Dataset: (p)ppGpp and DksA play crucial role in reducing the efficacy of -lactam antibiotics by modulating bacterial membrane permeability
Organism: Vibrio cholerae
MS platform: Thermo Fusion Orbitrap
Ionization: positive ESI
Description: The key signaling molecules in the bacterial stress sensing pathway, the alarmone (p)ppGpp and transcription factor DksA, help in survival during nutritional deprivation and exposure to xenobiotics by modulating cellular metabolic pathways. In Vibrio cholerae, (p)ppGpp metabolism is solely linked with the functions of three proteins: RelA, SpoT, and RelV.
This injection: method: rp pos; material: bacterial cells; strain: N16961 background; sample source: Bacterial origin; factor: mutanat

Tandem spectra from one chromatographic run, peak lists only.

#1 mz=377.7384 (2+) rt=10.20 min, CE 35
99.0918:5
136.9316:26
154.9422:22
172.9525:7
192.9579:13
197.9846:7
210.9686:22
228.9794:7
321.2113:11
339.2220:7
401.1775:5
429.1727:8
447.1827:8
457.2044:59
458.2081:15
475.2150:100
476.2186:21
489.2299:10

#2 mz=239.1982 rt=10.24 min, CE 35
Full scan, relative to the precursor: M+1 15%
57.0702:11
79.9323:9
81.0700:11
84.0793:9
139.1536:8
156.9175:10
161.0764:9
239.1990:100

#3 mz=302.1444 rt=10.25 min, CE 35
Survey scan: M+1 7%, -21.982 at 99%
89.9863:2
302.1455:100

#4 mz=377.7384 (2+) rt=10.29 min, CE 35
136.9317:26
154.9422:19
172.9532:8
173.5464:6
192.9581:11
197.9843:8
210.9686:23
228.9792:5
321.2119:11
339.2217:5
401.1777:6
429.1728:5
447.1846:9
457.2044:51
458.2067:9
475.2150:100
476.2185:22
489.2310:8

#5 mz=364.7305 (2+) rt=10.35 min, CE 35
57.0700:5
136.9316:59
154.9424:43
172.9530:23
192.9583:23
210.9687:37
224.9844:4
228.9799:15
293.1800:9
311.1907:9
375.1615:8
393.1735:8
429.1740:11
431.1892:29
432.1901:6
447.1835:10
448.1870:7
449.1988:100
450.2040:20
463.2125:6
685.4138:36
686.4182:16

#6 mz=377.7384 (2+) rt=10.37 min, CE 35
136.9317:27
154.9423:22
172.9527:7
192.9583:11
197.9845:8
210.9687:23
228.9790:8
321.2118:12
339.2222:5
401.1781:7
429.1737:7
447.1844:11
457.2041:50
458.2086:12
475.2151:100
476.2180:23
489.2309:8

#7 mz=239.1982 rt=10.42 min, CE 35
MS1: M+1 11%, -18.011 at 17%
57.9370:8
61.9512:9
81.0703:11
95.0862:9
113.1466:9
129.0201:9
143.9439:8
239.1989:100

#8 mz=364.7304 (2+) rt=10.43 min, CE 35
136.9317:52
154.9422:46
168.9577:4
172.9530:22
192.9579:21
197.9840:5
210.9686:43
228.9795:15
293.1796:10
311.1900:9
313.2070:5
375.1621:7
393.1728:6
429.1733:9
431.1883:30
432.1932:7
447.1831:15
449.1993:100
450.2027:21
463.2140:7
685.4136:40
686.4183:19

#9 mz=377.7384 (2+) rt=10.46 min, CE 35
136.9315:21
154.9422:21
172.9531:6
192.9578:13
197.9841:5
210.9689:21
228.9787:4
321.2109:10
339.2226:5
429.1740:8
447.1838:7
457.2045:58
458.2076:14
475.2153:100
476.2182:21
489.2307:8
711.4302:4

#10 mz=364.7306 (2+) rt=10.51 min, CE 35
136.9317:50
154.9423:41
172.9528:18
192.9580:20
210.9687:35
228.9795:11
293.1796:6
311.1917:5
375.1616:6
393.1731:7
429.1730:9
431.1882:28
432.1908:5
447.1838:16
448.1873:4
449.1993:100
450.2027:19
463.2151:7
685.4145:38
686.4161:17

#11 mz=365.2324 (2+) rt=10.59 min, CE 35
136.9317:58
154.9423:42
172.9529:22
192.9579:23
210.9686:37
228.9792:16
293.1797:9
311.1900:9
351.2500:9
375.1621:9
393.1726:9
429.1730:9
431.1884:34
432.1919:8
447.1835:14
449.1992:100
450.2021:17
463.2153:7
685.4147:40
686.4174:14
687.4193:4

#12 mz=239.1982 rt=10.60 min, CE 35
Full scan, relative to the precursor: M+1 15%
51.9727:9
57.0701:10
81.0702:16
95.0860:11
116.9209:9
147.1089:10
160.9219:10
239.1991:100

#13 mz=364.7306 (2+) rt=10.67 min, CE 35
136.9316:51
154.9422:53
172.9530:19
192.9579:24
210.9686:42
228.9793:16
293.1796:9
311.1902:6
375.1631:8
393.1732:6
429.1729:11
430.1765:4
431.1890:29
447.1836:21
448.1870:13
449.1993:100
450.2023:21
463.2138:8
685.4138:43
686.4192:15

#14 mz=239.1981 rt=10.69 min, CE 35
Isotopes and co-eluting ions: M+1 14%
59.0576:8
81.0703:8
113.0600:15
190.0473:9
205.9377:8
239.1991:100

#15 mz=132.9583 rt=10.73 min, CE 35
68.9826:63
73.0650:16
82.0822:6
86.9931:97
101.0089:16
105.0038:100
119.0195:58
123.0144:10

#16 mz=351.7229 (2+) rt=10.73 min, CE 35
60.4406:9
73.1758:8
74.0967:15
94.4200:8
104.6411:9
115.1557:8
136.9318:51
154.9421:42
163.2060:9
172.9530:15
192.9582:15
210.9686:29
228.9799:13
231.6705:9
244.6485:9
259.3094:9
393.1721:12
421.1684:12
431.1890:23
449.1998:100
450.2021:21
659.3981:21

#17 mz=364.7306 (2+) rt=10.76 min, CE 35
136.9317:70
154.9424:59
172.9527:24
192.9579:25
197.9847:9
210.9686:54
228.9792:18
293.1790:12
311.1905:11
375.1623:11
393.1729:8
429.1731:21
430.1759:15
431.1890:32
432.1926:8
447.1841:43
448.1868:28
449.1993:100
450.2029:15
463.2157:8
685.4144:47
686.4182:17

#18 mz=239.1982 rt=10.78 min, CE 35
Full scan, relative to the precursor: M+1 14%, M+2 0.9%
57.0701:12
88.9535:10
201.8282:10
239.1990:100

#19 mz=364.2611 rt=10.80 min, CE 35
57.0701:4
118.9209:8
136.9316:100
142.0266:5
154.9423:78
161.9633:6
172.9530:40
179.9738:9
186.9689:4
192.9579:29
194.9734:4
197.9845:15
210.9685:66
224.9832:5
228.9791:25
291.1633:4
293.1795:14
311.1904:11
313.2051:4
364.2622:5

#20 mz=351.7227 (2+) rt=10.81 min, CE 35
74.0968:10
119.9619:9
136.9316:60
150.2586:9
154.9422:52
172.9528:24
173.5344:22
173.5482:23
173.5553:13
173.5644:9
192.9580:20
210.9689:33
224.9836:9
228.9793:14
375.1626:13
421.1686:12
431.1891:26
449.1990:100
450.2030:16
644.8721:8
659.3976:36
660.4022:8

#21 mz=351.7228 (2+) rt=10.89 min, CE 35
74.0967:10
136.9315:18
154.9422:22
164.8729:6
172.9528:27
186.9684:17
190.9633:12
204.9788:9
210.9687:12
224.9844:7
228.9795:31
241.7419:6
242.9948:10
421.1674:7
449.1988:100
450.2024:19
463.2151:33
464.2184:7
567.2116:6
617.1927:7
659.3989:33
660.4050:8

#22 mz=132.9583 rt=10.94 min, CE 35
68.9825:70
73.0651:19
86.9932:100
88.0217:11
91.0245:7
101.0086:17
102.0068:5
105.0038:78
119.0195:47

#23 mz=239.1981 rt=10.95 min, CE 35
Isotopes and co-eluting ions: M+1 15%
53.9556:10
57.0701:13
69.0699:10
75.9490:11
95.0859:12
239.1992:100

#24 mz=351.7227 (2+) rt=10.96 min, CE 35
55.1531:10
74.0968:14
76.2609:11
98.3991:10
136.9316:52
150.4296:10
154.9423:47
172.9527:20
188.4346:9
192.9578:13
210.9689:25
393.1744:10
421.1671:14
431.1887:25
449.1992:100
450.2021:21
463.2142:10
505.7739:9
524.9160:10
617.2089:12
659.3990:35
660.3982:14

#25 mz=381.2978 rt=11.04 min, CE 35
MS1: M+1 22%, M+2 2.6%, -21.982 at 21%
381.2991:100

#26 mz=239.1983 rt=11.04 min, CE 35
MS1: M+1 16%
88.9531:15
89.0602:19
116.0538:15
239.1986:100

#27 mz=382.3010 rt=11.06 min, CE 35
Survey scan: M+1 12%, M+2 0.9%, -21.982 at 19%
381.2989:16
382.3024:100
382.4410:1

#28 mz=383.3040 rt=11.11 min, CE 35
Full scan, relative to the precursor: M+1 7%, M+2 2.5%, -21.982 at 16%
57.0701:1
67.0545:1
109.1014:1
228.7842:1
252.2562:1
289.2800:1
366.2279:1
379.8528:1
383.3053:100

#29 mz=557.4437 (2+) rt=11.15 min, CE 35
85.1015:10
89.0602:40
112.0286:12
133.0863:24
173.5351:12
177.1128:15
192.9579:16
210.9685:14
341.2380:13
377.7408:11
378.2905:100
378.7921:33
457.2047:45
458.2097:15
475.2152:74
476.2189:28
538.2861:11
539.2875:13
540.4204:23
557.4444:32
575.5040:16
711.4279:13

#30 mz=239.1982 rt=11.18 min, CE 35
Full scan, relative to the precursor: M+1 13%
92.9729:12
95.0857:12
124.9764:12
192.0593:15
239.1991:100

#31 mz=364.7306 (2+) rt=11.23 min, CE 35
136.9316:57
154.9422:46
172.9528:20
192.9579:22
197.9845:4
210.9686:41
228.9790:17
293.1800:9
311.1906:8
375.1619:8
393.1729:6
429.1726:12
431.1882:28
432.1923:7
447.1833:20
448.1875:6
449.1992:100
450.2026:20
463.2157:9
685.4141:41
686.4166:17

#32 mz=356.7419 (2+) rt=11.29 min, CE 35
56.3511:38
57.0702:40
81.0704:39
88.8667:36
105.2784:39
111.0441:39
140.2598:33
156.9752:87
173.5460:100
173.9461:38
182.0066:71
220.0227:34
238.0330:55
295.2127:44
338.3434:49
384.2120:36
418.8981:36
431.2068:58
451.2330:48
554.3013:35
622.7536:35
669.4344:77

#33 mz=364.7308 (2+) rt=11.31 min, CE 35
136.9316:53
154.9422:41
172.9528:18
192.9579:20
210.9685:36
228.9792:13
293.1799:10
311.1905:9
375.1619:8
393.1722:7
429.1737:10
431.1884:29
432.1913:5
447.1836:17
448.1870:5
449.1991:100
450.2029:18
463.2151:8
685.4144:35
686.4175:16

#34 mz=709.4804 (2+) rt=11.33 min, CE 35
67.0546:6
69.0702:5
81.0703:11
83.0859:9
95.0860:13
109.1017:7
290.9352:17
308.9459:7
333.9770:5
429.1725:7
431.1892:6
447.1835:11
449.1996:17
527.1503:10
529.1652:13
549.4897:100
550.4929:25
554.1964:7
570.1934:12
572.2083:23
685.4155:6
869.4753:10

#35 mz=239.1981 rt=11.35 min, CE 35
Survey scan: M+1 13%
78.8554:16
84.1287:15
89.0600:24
105.4566:18
148.3914:14
155.6710:16
239.1986:100

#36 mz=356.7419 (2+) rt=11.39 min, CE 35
55.0544:7
57.0702:18
69.0703:23
71.0859:12
81.0703:18
83.0860:23
95.0860:17
97.1016:26
109.1017:12
111.0806:7
111.1172:12
114.0917:8
121.1016:12
135.1171:11
149.1329:8
156.9752:7
303.3055:11
310.3115:16
321.3164:28
322.3200:8
338.3429:100
339.3465:34

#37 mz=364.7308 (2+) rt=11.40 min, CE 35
73.0288:6
136.9316:54
154.9422:44
172.9528:21
192.9580:20
210.9685:37
228.9792:13
293.1799:9
311.1906:8
375.1621:9
393.1725:7
429.1722:8
431.1883:29
432.1917:6
447.1834:16
448.1868:5
449.1991:100
450.2026:20
463.2149:10
685.4141:38
686.4178:17

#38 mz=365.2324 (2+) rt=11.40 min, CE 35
136.9316:56
154.9422:44
168.9577:4
172.9528:19
192.9579:19
210.9686:38
228.9793:13
293.1796:10
311.1905:6
375.1619:9
393.1729:9
429.1727:9
431.1885:31
432.1926:6
447.1837:15
448.1866:4
449.1992:100
450.2024:21
463.2142:8
685.4142:37
686.4173:15

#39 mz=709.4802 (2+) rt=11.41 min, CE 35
67.0546:6
69.0703:6
71.0859:6
81.0703:12
95.0860:13
109.1018:6
290.9352:20
308.9453:6
429.1738:9
431.1885:7
447.1830:10
449.1989:19
527.1511:9
529.1658:15
549.4896:100
550.4926:26
554.1969:8
570.1929:13
572.2080:21
685.4134:7
709.4862:21
869.4783:11

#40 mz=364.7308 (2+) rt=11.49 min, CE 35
136.9317:54
154.9423:42
172.9529:18
192.9580:22
210.9687:36
228.9792:12
293.1798:11
311.1907:8
375.1619:8
393.1720:6
429.1731:8
431.1887:33
432.1934:8
447.1836:13
448.1877:6
449.1992:100
450.2028:18
463.2155:8
685.4143:36
686.4174:18

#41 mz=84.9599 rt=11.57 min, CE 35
50.2472:94
61.3116:97
67.7329:100

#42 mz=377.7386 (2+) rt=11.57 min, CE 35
136.9316:30
154.9422:22
172.9528:7
179.9736:4
192.9580:15
197.9846:8
210.9686:22
228.9791:7
321.2112:12
339.2222:6
401.1783:7
429.1727:11
447.1839:14
457.2044:56
458.2078:14
475.2151:100
476.2185:22
489.2308:8
711.4308:5

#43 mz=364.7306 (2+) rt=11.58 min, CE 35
118.9211:5
136.9317:57
154.9423:48
172.9528:20
192.9581:21
210.9686:42
228.9794:15
293.1804:8
311.1908:9
375.1625:8
393.1722:7
429.1728:11
431.1888:34
432.1902:8
447.1835:19
448.1864:6
449.1993:100
450.2024:20
463.2145:7
685.4140:42
686.4175:17

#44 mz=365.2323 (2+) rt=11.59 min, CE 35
136.9316:57
154.9422:45
172.9528:20
192.9579:18
210.9685:40
228.9791:14
293.1795:10
311.1905:6
313.2064:5
375.1614:10
393.1724:6
429.1720:9
431.1888:30
432.1917:7
447.1832:15
449.1993:100
450.2029:19
451.2024:4
463.2151:7
685.4142:32
686.4188:12

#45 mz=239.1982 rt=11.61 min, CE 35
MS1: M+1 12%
57.0701:12
84.9121:8
95.0858:16
96.9892:9
169.9214:9
239.1990:100

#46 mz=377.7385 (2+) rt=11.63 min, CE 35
136.9317:28
154.9423:23
172.9528:7
179.9740:4
192.9580:15
197.9843:7
210.9686:25
228.9790:8
321.2112:11
339.2226:6
401.1774:5
429.1733:9
447.1840:10
457.2042:57
458.2077:13
475.2150:100
476.2188:22
489.2306:7

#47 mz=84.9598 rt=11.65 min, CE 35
54.1890:100
57.5088:91
58.1263:95
58.8096:97
61.0075:86
63.2624:84
63.4299:95
66.9088:98
72.3207:89
80.1301:88
80.1801:96
80.4265:88

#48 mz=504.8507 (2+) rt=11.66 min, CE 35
136.9316:10
149.9977:7
154.9418:6
173.5360:8
192.9581:8
210.9686:16
218.5875:6
321.2100:7
377.7398:72
378.2412:20
401.1782:12
429.1736:6
444.2165:7
447.1858:7
457.2043:56
458.2083:9
475.2149:100
476.2186:13
508.9427:6
619.6868:6
711.4305:29
712.4354:7

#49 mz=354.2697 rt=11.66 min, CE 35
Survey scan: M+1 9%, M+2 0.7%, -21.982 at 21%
353.2676:13
354.2711:100

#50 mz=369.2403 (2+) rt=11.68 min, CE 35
54.1722:28
55.9827:36
56.4923:28
57.0701:29
71.0859:37
79.4157:30
81.0703:50
83.1182:29
113.0603:29
173.5483:58
234.5492:29
295.1958:32
306.2798:49
323.3065:41
369.2415:100
411.6024:28
463.4312:34
590.8001:29
617.9489:31
695.4533:35
706.6040:32
721.2584:30

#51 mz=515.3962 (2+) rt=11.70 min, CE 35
112.0286:9
131.0021:6
223.0497:7
231.1439:18
295.1956:8
313.2063:10
350.2593:100
350.7610:30
387.2433:10

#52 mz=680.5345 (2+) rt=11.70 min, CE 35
112.0286:7
223.0497:5
231.1438:14
295.1955:6
313.2062:7
350.2592:100
350.7609:26
387.2433:8
515.3984:14
515.9000:6

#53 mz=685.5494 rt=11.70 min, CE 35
353.2676:73
354.2710:100
355.2737:54

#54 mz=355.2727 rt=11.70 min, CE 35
163.0076:1
173.5482:1
355.2736:100

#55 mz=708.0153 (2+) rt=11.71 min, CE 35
136.9316:4
192.9579:5
197.9845:5
210.9686:6
377.7399:13
429.1732:9
447.1836:11
457.2043:47
458.2080:6
475.2151:73
476.2186:10
489.2306:4
510.2522:15
542.8790:100
543.3807:42
575.5057:10
711.4298:10
787.4828:10

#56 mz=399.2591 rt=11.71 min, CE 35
133.0351:23
143.0194:6
161.0301:100
333.2498:4
399.2607:39

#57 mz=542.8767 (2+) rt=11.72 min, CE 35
136.9315:8
154.9423:7
179.9739:7
192.9581:10
197.9844:8
210.9686:11
321.2112:7
377.7397:23
401.1777:8
429.1731:10
447.1838:13
457.2042:61
458.2077:9
475.2150:100
476.2184:16
489.2309:6
510.2522:19
542.8793:23
575.5057:16
711.4302:22
712.4343:8
787.4832:12

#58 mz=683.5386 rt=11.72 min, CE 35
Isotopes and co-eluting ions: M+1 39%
353.2676:100

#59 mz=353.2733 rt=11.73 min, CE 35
353.2677:100

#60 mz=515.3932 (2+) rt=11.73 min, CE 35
112.0286:10
131.0021:6
223.0497:7
231.1438:19
295.1955:8
313.2061:10
350.2592:100
350.7608:30
387.2433:10
